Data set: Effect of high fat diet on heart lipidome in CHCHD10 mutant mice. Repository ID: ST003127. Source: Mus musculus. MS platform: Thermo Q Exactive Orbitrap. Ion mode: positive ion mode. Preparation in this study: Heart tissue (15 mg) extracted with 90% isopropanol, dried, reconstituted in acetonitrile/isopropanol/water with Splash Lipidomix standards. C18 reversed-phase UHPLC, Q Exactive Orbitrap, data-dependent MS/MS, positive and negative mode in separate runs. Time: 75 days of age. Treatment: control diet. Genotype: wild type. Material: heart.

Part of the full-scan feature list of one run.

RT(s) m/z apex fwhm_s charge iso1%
7 369.3509 3.1e5 6 - -
10 416.3735 5.6e5 9 - -
107 630.0700 4.6e5 6 - -
109 608.0882 7.2e5 7 - -
110 588.1096 3.7e6 7 1 19
110 786.1632 1.4e6 7 1 32
110 487.1158 8.4e5 6 1 20
110 689.2099 5.4e5 6 - -
111 305.0467 3.2e6 6 1 7
111 696.1161 2.2e6 4 - -
111 369.2490 2.2e6 8 1 17
111 308.0904 1.3e6 5 - -
111 489.1139 1.3e6 7 1 18
111 343.2335 1.1e6 6 - -
111 301.1517 1.1e6 5 - -
111 584.2046 7.9e5 4 - -
111 338.0300 6.4e5 6 - -
111 631.0660 6.1e5 6 - -
111 538.1284 5.9e5 7 1 16
111 364.0643 5.8e5 7 - -
111 276.1913 5.3e5 6 - -
111 684.2548 5.0e5 6 1 36
111 610.0909 4.4e5 9 - -
111 384.0888 3.9e5 4 - -
111 380.1114 3.3e5 5 - -
111 807.4341 3.0e5 6 1 45
112 357.2127 4.6e6 6 1 15
112 399.1439 2.6e6 5 - -
112 522.2023 9.8e5 6 - -
112 282.1192 8.8e5 5 - -
112 385.1281 4.2e5 10 - -
112 261.1440 3.8e5 9 - -
113 262.1281 1.9e6 16 - -
113 543.1315 1.5e6 7 - -
113 527.1576 1.2e6 8 1 27
113 369.2128 7.3e5 7 - -
113 327.0284 3.7e5 6 - -
114 387.0095 2.8e6 12 - -
114 371.0357 2.4e6 9 1 11
114 280.0916 2.3e6 7 1 9
114 265.1113 2.3e6 7 1 12
114 408.9915 1.3e6 7 - -
114 283.0185 1.2e6 13 - -
114 320.9744 1.2e6 7 - -
114 370.0517 9.9e5 9 1 14
114 284.1366 7.9e5 5 - -
114 408.0075 6.7e5 6 - -
114 393.0175 6.0e5 7 - -
114 286.1046 5.4e5 5 - -
114 305.0004 5.2e5 6 - -
116 386.0255 1.0e6 9 - -
116 401.1136 8.0e5 13 - -
116 323.0837 6.3e5 5 - -
116 424.9651 6.2e5 8 - -
116 307.1095 5.9e5 5 - -
116 274.8728 5.3e5 5 - -
116 265.2118 4.9e5 6 - -
116 454.1528 4.6e5 3 - -
116 323.2170 4.6e5 7 - -
116 270.0637 4.4e5 10 - -
116 258.8990 3.9e5 6 - -
116 423.9814 3.6e5 7 - -
116 315.1633 3.4e5 5 - -
116 288.0742 3.3e5 10 - -
117 285.1276 2.6e6 6 1 10
117 332.2537 1.3e6 7 1 17
117 365.1049 1.2e6 8 1 14
117 448.0980 1.2e6 6 - -
117 416.1969 1.0e6 6 - -
117 381.0779 9.6e5 8 1 12
117 354.0102 8.0e5 6 - -
117 406.8882 7.9e5 5 - -
117 432.1240 7.2e5 3 - -
117 336.9481 7.1e5 8 - -
117 269.9205 6.8e5 6 - -
117 339.0106 6.8e5 6 - -
117 424.8590 6.0e5 5 - -
117 259.8918 5.9e5 6 - -
117 337.9079 5.8e5 5 - -
117 408.9239 5.6e5 6 - -
117 285.8945 5.5e5 6 - -
117 392.9495 5.4e5 6 - -
117 251.1362 5.3e5 7 - -
117 408.8851 5.0e5 6 - -
117 365.2277 4.8e5 7 - -
117 353.8817 4.7e5 5 - -
117 327.8792 4.3e5 5 - -
117 585.8328 4.1e5 5 - -
117 496.0504 4.1e5 8 - -
117 301.1015 4.1e5 7 - -
117 275.8657 4.1e5 6 - -
117 431.1403 4.0e5 7 - -
117 445.9889 3.9e5 8 - -
117 343.8531 3.9e5 5 - -
117 483.9448 3.6e5 5 - -
117 321.9341 3.6e5 5 - -
117 587.8300 3.4e5 3 - -
117 501.0064 3.3e5 3 - -
117 376.9756 3.3e5 5 - -
117 571.9615 3.2e5 7 - -
117 348.0119 3.1e5 7 - -
117 326.0300 3.0e5 9 - -
117 253.9467 2.9e5 6 - -
117 464.0717 2.9e5 6 - -
117 461.9630 2.9e5 5 - -
117 258.0638 2.8e5 5 - -
118 332.9557 4.0e6 6 - -
118 364.9036 3.5e6 6 - -
118 495.9261 2.8e6 6 - -
118 511.9003 2.5e6 6 1 13
118 317.0288 1.8e6 7 - -
118 473.9444 1.8e6 6 - -
118 457.9703 1.4e6 6 - -
118 479.9524 1.3e6 6 - -
118 298.9923 1.0e6 12 - -
118 369.9842 9.2e5 6 - -
118 333.0025 9.1e5 6 - -
118 366.9007 8.9e5 6 - -
118 674.8702 8.8e5 6 - -
118 354.9843 8.8e5 7 - -
118 422.8621 8.7e5 6 - -
118 464.0253 8.6e5 6 - -
118 642.9227 8.0e5 6 - -
118 316.9820 7.7e5 6 - -
118 497.9232 7.2e5 6 - -
118 326.9477 7.0e5 7 - -
118 620.9404 6.8e5 5 - -
118 301.0548 6.3e5 7 - -
118 534.0065 6.3e5 7 - -
118 295.0001 5.5e5 6 - -
118 370.9685 5.5e5 6 - -
118 334.9524 5.2e5 6 - -
118 385.9581 5.1e5 5 - -
118 516.9808 5.0e5 5 - -
118 354.9943 4.9e5 5 - -
118 432.1710 4.8e5 8 - -
118 441.9966 4.8e5 6 - -
118 528.0757 4.8e5 5 - -
118 370.9583 4.8e5 6 - -
118 569.8584 4.6e5 5 - -
118 390.2592 4.5e5 8 - -
118 582.9852 4.5e5 5 - -
118 512.0247 4.4e5 8 - -
118 439.0691 4.2e5 8 - -
118 416.9172 3.9e5 5 - -
118 459.9665 3.9e5 6 - -
118 783.9101 3.7e5 3 - -
118 432.8909 3.7e5 5 - -
118 332.0282 3.7e5 5 - -
118 676.8663 3.6e5 5 - -
118 426.0692 3.4e5 5 - -
118 306.1880 3.4e5 13 - -
118 279.1100 3.3e5 8 - -
118 533.9389 3.2e5 3 - -
118 622.9370 3.1e5 3 - -
118 467.9707 3.1e5 8 - -
118 480.1235 3.0e5 9 - -
118 397.0590 2.8e5 9 - -
119 539.0211 3.3e6 6 1 10
119 435.9884 3.1e6 6 1 10
119 398.0325 2.6e6 7 - -
119 523.0474 2.3e6 6 - -
119 414.0063 2.2e6 6 - -
119 251.0361 2.0e6 7 - -
119 451.9622 1.9e6 5 - -
119 262.1644 1.6e6 9 - -
119 422.1386 1.5e6 9 1 20
119 344.9992 1.2e6 7 - -
119 329.0252 1.2e6 7 1 16
119 442.0429 1.2e6 6 - -
119 658.8964 1.1e6 6 - -
119 420.0143 1.1e6 7 - -
119 561.0030 1.0e6 5 - -
119 454.0396 1.0e6 6 - -
119 458.0167 9.7e5 5 - -
119 310.9738 9.2e5 7 - -
119 636.9142 8.0e5 5 - -
119 686.0176 7.5e5 3 - -
119 527.8744 7.3e5 7 - -
119 489.9182 7.2e5 6 - -
119 322.0543 7.1e5 8 - -
119 376.0504 6.4e5 7 - -
119 479.9992 6.1e5 6 - -
119 576.9771 6.0e5 6 - -
119 723.9724 5.8e5 5 - -
119 453.9590 5.8e5 5 - -
119 288.9917 5.7e5 6 - -
119 545.0754 5.7e5 5 - -
119 420.0609 5.6e5 6 - -
119 404.0874 5.6e5 6 - -
119 332.0957 5.6e5 9 - -
119 598.9590 5.2e5 6 - -
119 848.9867 5.2e5 5 - -
119 870.9695 5.0e5 3 - -
119 295.0467 4.6e5 5 - -
119 525.2848 4.5e5 5 - -
119 605.0135 4.5e5 5 - -
119 626.0817 4.4e5 3 - -
119 475.9414 4.3e5 6 - -
119 416.0028 4.3e5 6 - -
119 474.0684 4.3e5 9 - -
119 438.0658 4.2e5 6 - -
119 491.9956 4.0e5 6 - -
119 701.9912 4.0e5 5 - -
119 507.1199 4.0e5 5 - -
119 470.0133 4.0e5 6 - -
119 652.8882 3.8e5 5 - -
119 545.0295 3.8e5 5 - -
119 313.0513 3.7e5 8 - -
119 707.9993 3.7e5 5 - -
119 886.9424 3.6e5 5 - -
119 717.3652 3.6e5 7 - -
119 761.9283 3.5e5 6 - -
119 266.0742 3.5e5 9 - -
119 529.1012 3.5e5 5 - -
119 614.9322 3.5e5 3 - -
119 567.0575 3.4e5 3 - -
119 360.1493 3.3e5 12 - -
119 660.8935 3.3e5 7 - -
119 821.8662 3.2e5 6 - -
119 457.0427 3.2e5 5 - -
119 638.9117 3.2e5 5 - -
119 626.9954 3.2e5 5 - -
119 745.9539 3.1e5 6 - -
119 604.9668 3.0e5 5 - -
119 432.2691 3.0e5 7 - -
119 400.0284 2.9e5 6 - -
119 388.0128 2.8e5 13 - -
120 269.0875 5.0e6 8 1 12
120 276.1800 1.9e6 9 1 15
120 501.0655 1.0e6 6 - -
120 282.0481 9.4e5 9 - -
120 559.1500 7.2e5 8 1 21
120 438.1126 6.5e5 8 - -
120 773.0756 6.5e5 5 - -
120 811.0311 6.3e5 5 - -
120 273.0178 5.1e5 6 - -
120 525.0433 5.0e5 5 - -
120 415.1562 4.9e5 6 - -
120 537.1678 4.8e5 6 - -
120 629.3134 4.7e5 7 - -
120 666.1128 4.6e5 5 - -
120 682.0869 3.9e5 6 - -
120 730.0279 3.7e5 8 - -
120 264.1426 3.6e5 8 - -
120 284.0984 3.6e5 8 - -
120 833.0140 3.5e5 5 - -
120 673.3394 3.4e5 6 - -
120 315.1422 3.1e5 8 - -
120 761.3911 2.9e5 3 - -
121 400.1569 3.7e6 9 1 18
121 575.1240 1.8e6 10 1 26
121 541.2616 8.0e5 7 - -
121 585.2872 7.1e5 7 1 23
121 652.4103 4.7e5 8 1 28
121 644.1307 3.4e5 6 - -
121 457.3013 2.8e5 6 - -
121 696.4364 2.8e5 6 - -
123 268.1035 4.9e6 9 1 13
123 520.3322 8.8e5 8 1 26
123 564.3582 8.4e5 8 - -
123 497.2351 8.0e5 6 1 28
123 453.2089 8.0e5 9 1 26
123 608.3843 5.4e5 8 1 43
124 432.2804 1.1e6 8 1 18
124 476.3059 1.0e6 8 1 22
124 388.2534 9.3e5 8 - -
124 409.1828 8.9e5 8 1 23
124 365.1567 8.7e5 7 1 16
124 443.0818 7.6e5 8 1 21
124 302.1957 5.0e5 8 1 23
125 344.2274 6.5e5 7 1 16
125 321.1305 6.0e5 8 1 13
125 300.2012 4.3e5 7 - -
125 283.1745 3.4e5 5 - -
126 277.1043 5.7e5 7 - -
127 304.2114 2.0e6 8 1 19
127 298.0964 5.1e5 8 1 16
128 361.1387 6.1e5 11 1 24
130 317.0927 5.1e5 8 1 14
131 359.1031 1.7e6 8 1 14
131 343.1293 3.1e5 8 1 13
132 602.3738 3.9e5 8 1 25
133 310.2007 7.6e5 8 1 20
133 558.3479 4.9e5 7 1 28
134 514.3218 4.6e5 7 1 23
134 470.2955 3.3e5 8 1 26
138 615.4028 3.2e5 8 1 33
140 332.2426 1.4e6 10 1 20
140 816.4937 4.6e5 7 1 37
140 758.4524 3.4e5 7 1 44
140 714.4260 3.4e5 7 1 33
140 860.5202 2.9e5 6 1 46
142 772.4676 4.3e5 7 1 38
142 728.4415 3.3e5 8 1 39
146 399.1441 5.4e5 59 - -
152 358.2585 7.8e5 10 1 18
155 282.1463 1.8e6 9 1 15
155 266.1724 5.6e5 9 1 15
167 478.1971 7.3e5 16 1 30
167 384.2741 5.7e5 10 1 26
167 516.1531 2.8e5 16 1 29
168 360.2741 2.2e6 10 1 21
176 266.1514 1.3e6 11 1 14
176 368.2793 3.9e5 10 1 20
177 273.2533 2.9e5 12 1 17
184 453.3683 1.2e6 11 1 27
184 509.3350 6.2e5 10 1 26
192 386.2893 2.4e6 13 1 27
192 583.2543 1.2e6 10 1 42
193 372.3185 7.1e5 139 - -
193 342.2634 3.4e5 7 1 13
194 416.2574 4.5e6 8 1 29
196 768.5360 3.4e6 7 1 52
196 394.2682 1.8e6 8 1 16
196 414.2141 1.2e6 7 - -
198 751.5096 1.6e6 7 1 35
198 327.0072 9.6e5 9 - -
198 435.3322 7.2e5 6 - -
198 419.3005 6.4e5 5 - -
198 773.4920 4.6e5 6 - -
199 491.3944 6.5e5 6 - -
199 505.4100 6.0e5 6 - -
199 398.2404 3.9e5 11 - -
200 376.2785 1.0e6 11 - -
200 329.0041 9.3e5 9 - -
200 393.2581 8.5e5 9 - -
202 412.3047 1.4e6 11 1 25
206 344.2787 5.9e5 10 - -
211 583.2539 3.7e6 11 1 35
211 605.2355 3.0e5 11 1 37
213 343.2948 4.4e5 10 1 24
217 437.3729 4.5e5 13 1 27
221 388.3049 2.7e6 13 1 23
221 288.2527 1.7e6 9 1 16
224 488.3128 3.5e5 7 1 26
226 387.1923 2.7e6 10 1 22
226 432.2501 1.7e6 9 1 23
226 425.1481 8.2e5 7 1 22
226 409.1742 3.5e5 7 1 21
234 370.2945 4.6e5 16 1 21
237 304.2992 5.8e5 9 1 24
238 429.2658 3.3e5 10 - -
244 414.3206 3.0e6 15 1 28
248 392.2536 1.7e6 9 1 23
248 493.3741 1.2e6 9 1 31
248 479.3586 3.6e5 9 1 24
249 396.3102 2.8e5 10 1 26
256 583.2546 1.1e6 10 1 39
256 385.2733 3.6e5 10 1 32
259 570.2822 2.7e6 10 1 31
259 478.3212 1.7e6 10 1 34
259 566.3237 5.1e5 10 1 33
259 592.2642 4.0e5 10 1 32
262 370.2947 5.1e5 12 1 17
264 542.3235 5.2e5 16 1 31
265 440.3364 3.2e6 15 1 28
266 361.2730 5.7e6 10 1 25
266 621.3025 4.4e6 8 1 33
266 643.2844 2.3e6 10 1 32
266 638.3290 8.3e5 10 1 34
266 665.2662 5.9e5 8 1 28
266 659.2540 5.4e5 10 1 33
266 464.3365 3.9e5 10 1 30
267 603.2919 1.7e6 8 1 32
267 432.1911 4.5e5 11 1 30
267 280.2630 4.1e5 8 1 19
267 298.2735 2.8e5 8 1 23
268 437.3731 8.6e5 10 1 28
273 337.2731 9.1e5 9 1 23
273 597.3028 4.9e5 9 1 31
273 619.2847 3.1e5 9 1 31
281 468.3080 9.4e5 10 1 25
282 372.3097 1.8e6 7 1 25
285 518.3239 2.9e6 10 1 30
285 288.2529 2.7e6 9 1 18
285 310.2349 9.0e5 9 1 17
287 396.3104 5.4e5 14 1 21
297 509.2868 3.4e5 8 1 44
297 371.3260 3.0e5 13 - -
297 466.3522 2.9e5 13 1 32
298 337.2729 1.2e6 8 1 26
299 710.2769 6.2e5 9 - -
299 472.3413 4.8e5 9 - -
300 468.3075 6.0e6 7 1 25
300 652.2916 9.7e5 8 - -
300 658.3077 6.1e5 9 1 35
300 587.3127 5.4e5 3 - -
300 1173.6249 5.0e5 6 - -
300 623.3170 4.7e5 8 - -
300 624.4661 4.0e5 6 - -
300 670.2616 4.0e5 6 - -
300 490.2896 4.0e5 7 - -
300 723.4444 3.5e5 8 - -
300 704.2624 3.1e5 7 - -
301 1157.6515 4.0e6 6 1 58
301 398.3254 2.0e6 12 - -
301 422.3255 1.2e6 11 1 25
301 550.3289 1.0e6 6 1 44
301 363.2883 8.2e5 7 1 16
